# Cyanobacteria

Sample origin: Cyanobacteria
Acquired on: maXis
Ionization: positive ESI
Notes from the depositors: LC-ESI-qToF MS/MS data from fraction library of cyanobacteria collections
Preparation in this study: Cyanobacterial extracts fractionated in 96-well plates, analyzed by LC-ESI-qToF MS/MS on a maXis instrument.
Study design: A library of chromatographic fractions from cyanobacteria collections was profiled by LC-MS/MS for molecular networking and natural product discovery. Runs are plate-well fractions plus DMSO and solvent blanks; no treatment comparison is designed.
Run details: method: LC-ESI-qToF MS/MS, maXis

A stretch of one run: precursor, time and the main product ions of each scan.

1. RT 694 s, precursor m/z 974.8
top (above 60% of base peak): 227.0 | high (25-60%): 362.9; 702.9; 770.9 | mid (5-25%): 294.9; 430.9; 566.9; 634.9; 838.8; 974.8

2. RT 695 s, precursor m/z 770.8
top (above 60% of base peak): 227.0; 430.9; 498.9 | high (25-60%): 159.0; 362.9; 566.9; 634.9 | mid (5-25%): 499.9; 567.9; 702.9

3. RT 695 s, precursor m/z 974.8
top (above 60% of base peak): 227.0 | high (25-60%): 362.9; 430.9; 702.9; 838.8 | mid (5-25%): 159.0; 422.9; 566.9; 703.9; 770.9

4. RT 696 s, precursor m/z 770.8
top (above 60% of base peak): 227.0 | high (25-60%): 362.9; 430.9; 498.9 | mid (5-25%): 159.0; 431.9; 566.9; 634.9; 702.9; 770.8

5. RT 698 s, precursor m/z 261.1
top (above 60% of base peak): 261.1 | mid (5-25%): 156.9; 170.8; 213.3; 219.2; 247.7; 252.8; 259.0; 259.1; 259.2

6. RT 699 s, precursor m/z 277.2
top (above 60% of base peak): 277.2 | high (25-60%): 277.1 | mid (5-25%): 55.1; 56.0; 88.9; 229.2; 231.4; 257.1; 275.2; 277.1

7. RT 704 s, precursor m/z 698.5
top (above 60% of base peak): 227.0 | high (25-60%): 159.0; 430.9; 566.9 | mid (5-25%): 307.8; 352.9; 362.9; 498.9; 634.9; 698.5

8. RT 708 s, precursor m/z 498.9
top (above 60% of base peak): 227.0 | mid (5-25%): 111.6; 142.4; 159.0; 228.0; 294.9; 362.9; 430.9; 495.6; 496.3

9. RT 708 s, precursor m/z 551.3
top (above 60% of base peak): 551.4 | low (below 5%): 159.0; 227.0; 262.1; 273.2; 310.3; 479.3; 549.4; 551.5; 551.6

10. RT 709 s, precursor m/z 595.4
top (above 60% of base peak): 595.4 | mid (5-25%): 159.0; 226.9; 362.9; 430.9; 553.5; 554.5; 559.3; 592.4; 592.6

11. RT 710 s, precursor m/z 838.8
top (above 60% of base peak): 227.0 | high (25-60%): 362.9; 430.9; 566.9 | mid (5-25%): 159.0; 294.9; 498.9; 634.9; 702.9; 771.9

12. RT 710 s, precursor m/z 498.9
top (above 60% of base peak): 227.0 | mid (5-25%): 159.0; 228.0; 229.0; 294.9; 362.9; 430.9; 496.3; 496.5; 496.5

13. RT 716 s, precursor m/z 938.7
top (above 60% of base peak): 227.0 | high (25-60%): 362.9; 430.9; 634.9 | mid (5-25%): 136.5; 159.0; 294.9; 498.9; 566.9; 770.8

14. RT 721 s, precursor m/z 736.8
top (above 60% of base peak): 227.0 | high (25-60%): 362.9; 430.9 | mid (5-25%): 229.0; 498.9; 566.9; 567.9; 634.9; 733.8; 736.6

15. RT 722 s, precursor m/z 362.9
top (above 60% of base peak): 159.0; 227.0 | mid (5-25%): 91.0; 228.0; 361.2; 363.2; 363.2 | low (below 5%): 125.5; 155.4; 362.7

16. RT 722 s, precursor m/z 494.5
top (above 60% of base peak): 227.0; 494.6 | high (25-60%): 494.5 | mid (5-25%): 159.0; 242.3; 256.3; 359.1; 362.9; 430.9; 452.5

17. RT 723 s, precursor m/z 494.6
top (above 60% of base peak): 227.0; 494.6 | mid (5-25%): 159.0; 287.3; 294.9; 339.0; 362.9; 452.5; 458.7; 492.5

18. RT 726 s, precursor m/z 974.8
top (above 60% of base peak): 227.0 | high (25-60%): 159.0; 362.9; 430.9; 702.9; 770.9; 838.8 | mid (5-25%): 228.0; 294.9; 566.9

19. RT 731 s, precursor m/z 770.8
top (above 60% of base peak): 227.0; 498.9 | high (25-60%): 159.0; 362.9; 430.9; 566.9; 634.9 | mid (5-25%): 228.0; 294.9; 702.9

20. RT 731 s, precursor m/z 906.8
top (above 60% of base peak): 227.0; 634.9 | high (25-60%): 702.9; 770.8 | mid (5-25%): 159.0; 362.9; 430.9; 498.9; 566.9; 838.8

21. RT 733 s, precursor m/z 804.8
top (above 60% of base peak): 227.0 | high (25-60%): 146.1; 362.9; 430.9 | mid (5-25%): 115.1; 156.2; 159.0; 498.9; 566.9; 804.6

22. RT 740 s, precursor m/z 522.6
top (above 60% of base peak): 522.6 | mid (5-25%): 270.3; 320.9 | low (below 5%): 159.0; 176.0; 227.0; 317.9; 362.9; 442.9; 522.7

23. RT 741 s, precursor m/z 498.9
top (above 60% of base peak): 227.0 | high (25-60%): 159.0; 362.9 | mid (5-25%): 294.9; 430.9; 495.6 | low (below 5%): 158.9; 228.0; 299.0; 478.5

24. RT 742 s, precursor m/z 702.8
top (above 60% of base peak): 227.0; 430.9 | high (25-60%): 362.9 | mid (5-25%): 159.0; 294.9; 498.9; 566.9; 567.9; 634.9; 702.9

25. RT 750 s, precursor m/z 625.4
top (above 60% of base peak): 625.4 | mid (5-25%): 226.9; 282.3; 362.9 | low (below 5%): 214.2; 276.9; 430.9; 510.5; 524.0; 543.7

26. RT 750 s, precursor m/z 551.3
top (above 60% of base peak): 551.4 | mid (5-25%): 65.0; 112.0; 203.9; 227.0; 282.3; 341.2; 402.1; 422.5; 551.6
